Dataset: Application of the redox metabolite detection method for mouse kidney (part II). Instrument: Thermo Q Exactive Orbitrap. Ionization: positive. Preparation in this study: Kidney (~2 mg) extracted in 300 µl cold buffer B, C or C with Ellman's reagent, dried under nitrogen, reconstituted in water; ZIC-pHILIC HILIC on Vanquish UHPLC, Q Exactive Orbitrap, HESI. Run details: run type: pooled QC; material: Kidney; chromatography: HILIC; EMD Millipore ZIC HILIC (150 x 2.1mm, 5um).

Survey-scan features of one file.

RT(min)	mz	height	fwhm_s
1.31	145.122	5.0e4	54
1.31	123.964	3.9e4	30
1.31	417.377	3.7e4	13
1.31	792.707	3.7e4	21
1.31	260.149	3.7e4	21
1.31	161.165	3.3e4	10
1.34	74.094	2.1e5	13
1.34	252.159	7.0e4	97
1.34	322.910	6.9e4	49
1.34	109.101	5.1e4	40
1.34	872.770	4.6e4	24
1.34	259.238	4.5e4	24
1.34	164.136	3.6e4	12
1.36	712.645	5.4e4	25
1.36	143.040	5.4e4	28
1.36	122.060	4.9e4	34
1.36	292.285	4.7e4	21
1.36	159.157	4.7e4	66
1.36	237.225	4.1e4	9
1.36	193.122	3.8e4	28
1.39	215.164	4.8e4	10
1.39	172.097	4.7e4	22
1.39	346.311	4.3e4	22
1.39	177.055	4.2e4	27
1.39	174.112	3.4e4	13
1.41	338.884	4.6e4	6
1.41	229.216	4.0e4	18
1.41	806.723	3.9e4	12
1.43	344.892	4.1e4	37
1.43	294.206	3.8e4	12
1.46	112.076	4.5e4	24
1.46	400.306	4.4e4	12
1.46	428.276	4.0e4	25
1.46	221.138	3.6e4	22
1.48	138.091	4.7e4	43
1.51	147.080	5.4e4	54
1.51	130.086	5.2e4	85
1.51	958.880	4.4e4	12
1.51	247.227	4.1e4	33
1.51	476.199	4.0e4	30
1.51	160.133	4.0e4	19
1.51	338.342	3.3e4	19
1.53	447.397	5.6e4	13
1.53	181.122	4.1e4	36
1.53	685.204	4.1e4	28
1.53	165.113	3.6e4	12
1.56	210.170	4.7e4	34
1.56	140.082	3.7e4	12
1.56	83.060	3.6e4	7
1.56	217.107	3.5e4	10
1.56	128.082	3.4e4	16
1.58	74.099	2.2e5	19
1.58	305.303	4.4e4	21
1.58	471.106	4.3e4	9
1.58	74.060	4.1e4	7
1.58	147.984	3.5e4	10
1.61	124.039	4.1e4	12
1.61	128.071	3.6e4	12
1.63	200.201	3.8e4	7
1.66	229.199	5.1e4	78
1.68	74.099	2.2e5	16
1.68	235.913	1.2e5	52
1.71	250.051	1.1e5	6
1.73	339.289	3.1e5	7
1.76	900.559	3.9e5	7
1.76	788.552	3.9e5	12
1.76	834.527	3.7e5	6
1.76	603.534	3.5e5	6
1.76	575.503	3.4e5	9
1.76	928.590	3.1e5	7
1.76	876.560	3.1e5	7
1.76	623.503	3.1e5	13
1.76	651.535	2.9e5	6
1.76	902.575	2.4e5	7
1.76	860.542	2.3e5	7
1.76	771.516	2.2e5	6
1.76	387.290	2.0e5	4
1.76	867.518	2.0e5	6
1.76	832.513	1.8e5	6
1.76	760.515	1.7e5	6
1.76	778.511	1.6e5	6
1.76	625.517	1.4e5	6
1.76	601.520	1.3e5	6
1.78	518.493	2.3e5	12
1.78	662.573	1.7e5	10
1.81	576.465	3.5e5	9
1.81	754.570	1.7e5	13
1.81	92.508	1.7e5	15
1.81	722.512	1.7e5	6
1.81	82.280	1.6e5	12
1.81	82.278	1.5e5	12
1.83	796.582	3.6e5	16
1.83	538.520	3.3e5	7
1.83	371.101	2.8e5	13
1.83	88.288	2.7e5	19
1.83	201.641	2.3e5	16
1.83	90.178	2.1e5	22
1.83	714.506	2.1e5	12
1.83	489.357	1.8e5	12
1.83	85.393	1.8e5	15
1.83	344.262	1.7e5	10
1.83	85.170	1.6e5	7
1.83	184.070	1.6e5	31
1.83	85.394	1.5e5	9
1.83	85.169	1.3e5	9
1.83	92.396	1.3e5	7
1.83	84.947	1.2e5	6
1.83	86.508	1.2e5	9
1.83	89.393	1.0e5	6
1.86	858.599	3.9e5	15
1.86	92.733	3.5e5	16
1.86	88.286	3.3e5	16
1.86	89.953	3.1e5	9
1.86	92.731	3.0e5	17
1.86	748.612	2.5e5	16
1.86	84.950	2.4e5	12
1.86	90.176	2.2e5	20
1.86	297.082	2.2e5	10
1.86	89.952	2.2e5	12
1.86	716.556	2.2e5	9
1.86	84.949	2.1e5	16
1.86	87.287	2.1e5	19
1.86	92.843	2.1e5	17
1.86	862.627	2.1e5	16
1.86	87.841	2.1e5	13
1.86	90.730	2.1e5	13
1.86	87.398	2.1e5	25
1.86	91.066	2.0e5	13
1.86	92.844	1.9e5	22
1.86	86.728	1.9e5	13
1.86	198.146	1.6e5	10
1.86	822.562	1.5e5	15
1.86	85.061	1.5e5	9
1.86	92.957	1.3e5	15
1.86	85.062	1.3e5	6
1.86	84.946	1.3e5	9
1.86	84.060	1.3e5	7
1.86	92.395	1.2e5	7
1.88	84.507	4.0e5	7
1.88	743.541	3.6e5	22
1.88	87.400	3.4e5	17
1.88	90.956	3.3e5	15
1.88	804.591	3.3e5	19
1.88	84.620	3.1e5	17
1.88	90.954	2.7e5	13
1.88	87.173	2.3e5	13
1.88	81.728	2.1e5	22
1.88	92.283	2.1e5	15
1.88	87.286	2.0e5	17
1.88	92.285	2.0e5	13
1.88	91.067	2.0e5	15
1.88	389.112	1.9e5	10
1.88	554.175	1.9e5	7
1.88	87.840	1.9e5	13
1.88	85.397	1.9e5	10
1.88	86.726	1.8e5	13
1.88	85.398	1.8e5	12
1.88	738.541	1.8e5	9
1.88	760.221	1.5e5	15
1.91	806.669	3.8e5	10
1.91	860.612	3.7e5	15
1.91	89.619	3.5e5	16
1.91	774.599	3.0e5	23
1.91	792.687	2.9e5	13
1.91	740.557	2.9e5	17
1.91	758.221	2.6e5	25
1.91	90.065	2.6e5	34
1.91	223.063	2.4e5	13
1.91	718.540	1.9e5	19
1.91	809.650	1.9e5	9
1.91	762.541	1.7e5	17
1.91	87.511	1.6e5	20
1.93	369.351	3.3e5	10
1.93	729.590	3.2e5	13
1.93	81.730	3.1e5	20
1.93	84.619	2.7e5	19
1.93	852.553	2.6e5	15
1.93	839.629	2.3e5	12
1.93	692.558	2.2e5	13
1.93	81.394	1.8e5	15
1.93	87.510	1.6e5	13
1.93	81.393	1.5e5	13
1.95	78.286	3.8e5	26
1.95	78.062	1.6e5	12
1.95	434.084	1.6e5	7
1.95	78.061	1.5e5	12
1.95	200.165	1.1e5	12
1.98	844.525	3.9e5	19
1.98	361.273	3.4e5	15
1.98	546.283	3.1e5	9
1.98	78.285	3.1e5	28
1.98	77.949	3.1e5	16
1.98	345.275	3.0e5	10
1.98	678.470	3.0e5	10
1.98	332.207	2.9e5	9
1.98	538.163	2.3e5	23
1.98	192.138	2.2e5	49
1.98	338.342	2.1e5	12
1.98	428.022	2.0e5	7
2.00	650.439	3.8e5	15
2.00	621.304	3.5e5	13
2.00	675.543	3.0e5	16
2.00	480.405	2.5e5	12
2.00	235.913	1.7e5	10
2.00	195.102	1.6e5	10
2.00	233.174	1.2e5	7
2.03	731.606	3.9e5	32
2.03	550.387	3.4e5	15
2.03	787.664	3.3e5	37
2.03	466.329	3.2e5	16
2.03	456.405	3.0e5	16
2.03	645.303	2.0e5	10
2.05	580.361	3.2e5	16
2.05	506.360	2.5e5	12
2.05	548.371	2.4e5	7
2.05	481.312	2.1e5	7
2.05	594.377	1.7e5	10
2.07	478.293	3.2e5	9
2.07	476.373	1.7e5	9
2.10	438.298	3.3e5	18
2.10	233.915	2.1e5	34
2.12	562.327	2.8e5	23
2.15	510.392	3.7e5	16
2.15	238.056	3.3e5	13
2.15	480.345	2.8e5	18
2.15	273.253	2.8e5	15
2.15	403.232	2.7e5	38
2.15	264.180	2.7e5	9
2.15	386.326	2.2e5	9
2.17	414.131	3.7e5	9
2.17	128.016	2.7e5	10
2.17	723.540	2.6e5	23
2.17	444.368	2.5e5	16
2.20	183.078	1.4e5	22
2.22	152.026	3.8e5	12
2.22	371.327	3.6e5	16
2.22	239.999	3.3e5	15
2.22	211.180	2.8e5	68
2.22	165.010	2.8e5	16
2.22	151.031	2.6e5	18
2.22	141.010	2.0e5	7
2.25	128.062	3.8e5	13
2.25	442.353	2.9e5	13
2.25	440.337	2.6e5	10
2.25	249.115	2.2e5	12
2.25	877.805	2.0e5	19
2.25	116.107	1.7e5	35
2.27	348.065	3.9e5	9
2.27	165.047	3.8e5	13
2.27	116.062	3.6e5	16
2.27	244.190	3.6e5	13
2.27	468.308	2.9e5	13
2.27	414.321	2.5e5	10
2.27	361.366	2.1e5	49
2.27	180.102	2.0e5	12
2.27	209.154	1.9e5	16
2.27	149.117	1.6e5	13
2.30	298.274	3.4e5	12
2.30	254.058	3.4e5	34
2.30	402.113	2.4e5	6
2.30	750.541	2.3e5	10
2.32	436.342	3.8e5	80
2.32	416.337	3.5e5	16
2.32	225.081	3.4e5	10
2.32	342.264	2.6e5	9
2.32	139.123	2.2e5	73
2.32	226.069	2.2e5	10
2.32	489.398	2.1e5	31
2.32	151.112	1.9e5	22
2.32	97.991	1.8e5	28
2.32	721.592	1.8e5	21
2.32	102.091	1.6e5	9
2.32	900.801	1.5e5	147
2.34	222.068	2.4e5	19
2.34	230.066	2.4e5	7
2.34	409.184	1.9e5	27
2.34	845.529	1.7e5	18
2.34	371.316	1.4e5	30
2.34	173.201	1.3e5	7
2.34	164.074	1.1e5	6
2.37	245.186	2.8e5	6
2.37	195.102	1.9e5	397
2.37	73.065	1.8e5	16
2.37	157.134	1.7e5	52
2.37	392.288	1.6e5	16
2.37	322.295	1.2e5	61
2.39	241.179	3.5e5	7
2.39	344.228	3.1e5	7
2.39	851.788	1.6e5	25
2.39	448.291	1.5e5	25
2.39	611.185	1.1e5	15
2.42	300.201	3.2e5	7
2.42	333.021	3.0e5	12
2.42	448.364	2.6e5	69
2.42	159.149	1.9e5	87
2.42	117.091	1.8e5	30
2.42	384.274	1.7e5	7
2.42	274.201	1.2e5	22
2.42	182.190	1.0e5	44
2.42	358.980	9.7e4	75
2.44	302.232	3.2e5	7
2.44	235.100	3.1e5	10
2.44	314.233	2.9e5	6
2.44	176.074	2.9e5	6
2.44	181.080	2.4e5	10
2.44	212.212	1.8e5	78
2.44	270.089	1.7e5	7
2.44	155.107	1.6e5	94
2.44	278.269	1.1e5	65
2.44	75.094	1.0e5	22
2.44	312.362	1.0e5	27
2.47	432.107	3.9e5	6
2.47	256.175	3.7e5	6
2.47	404.076	3.2e5	9
2.47	149.071	1.8e5	4
2.47	326.378	1.6e5	28
2.47	143.107	1.5e5	158
2.47	105.954	1.1e5	18
2.49	295.120	3.0e5	16
2.49	203.055	2.7e5	6
2.49	205.042	2.6e5	10
2.49	402.132	2.1e5	4
2.49	177.047	2.0e5	15
2.49	492.405	1.8e5	72
2.49	117.139	1.5e5	68
2.49	418.144	1.4e5	9
2.49	103.131	1.1e5	39
2.52	226.099	3.6e5	15
2.52	209.073	2.5e5	18
2.52	874.786	2.3e5	119
2.52	374.063	2.1e5	77
2.52	369.352	1.3e5	19
2.52	287.222	8.6e4	13
2.54	244.091	1.4e5	13
2.54	364.137	8.0e4	65
2.57	212.149	3.2e5	13
2.57	572.489	2.5e5	22
2.57	250.051	1.4e5	27
2.57	197.054	1.3e5	15
2.57	437.346	1.2e5	55
2.57	171.101	1.2e5	13
2.57	901.805	1.2e5	44
2.57	123.040	1.1e5	64
2.57	576.411	1.1e5	30
2.57	476.395	9.6e4	28
2.59	902.817	3.7e5	97
2.59	242.094	3.0e5	19
2.59	234.077	1.9e5	56
2.59	176.038	1.5e5	16
2.59	332.243	1.3e5	18
2.59	849.773	1.3e5	52
2.59	465.377	1.2e5	18
2.59	219.095	1.2e5	10
2.59	144.927	1.2e5	52
2.59	143.154	1.0e5	72
2.59	872.769	1.0e5	33
2.59	211.070	7.7e4	10
2.59	794.723	7.2e4	19
2.61	252.078	2.9e5	21
2.61	254.075	1.4e5	13
2.61	875.789	1.4e5	46
2.61	116.053	1.0e5	75
2.64	824.769	1.1e5	71
2.64	238.200	1.0e5	31
2.64	820.738	9.4e4	49
2.64	488.359	9.2e4	46
2.64	86.060	8.3e4	192
2.64	280.105	6.2e4	10
2.66	221.093	1.9e5	24
2.66	221.024	1.6e5	16
2.66	163.087	1.5e5	12
2.66	198.053	1.4e5	9
2.66	252.159	1.1e5	55
2.69	252.108	2.3e5	16
2.69	298.347	1.8e5	43
2.69	823.757	9.5e4	36
2.69	211.169	8.1e4	62
2.69	120.089	7.1e4	30
2.71	181.026	3.0e5	10
2.71	221.090	2.1e5	15
2.71	238.111	1.5e5	24
2.71	221.128	1.5e5	13
2.71	171.100	1.3e5	58
2.71	199.071	1.1e5	7
2.71	221.154	1.1e5	22
2.71	412.321	1.0e5	34
2.71	219.080	9.0e4	13
2.71	221.037	6.2e4	16
2.74	611.185	9.8e4	44
2.74	193.042	8.9e4	12
2.74	280.162	7.4e4	46
2.74	685.204	7.3e4	27
2.74	229.032	7.2e4	7
2.76	188.129	7.8e4	194
2.79	162.058	2.2e5	19
2.79	160.097	1.3e5	22
2.79	250.111	1.1e5	19
2.79	449.367	8.1e4	52
2.79	183.102	6.0e4	65
2.79	929.835	5.8e4	49
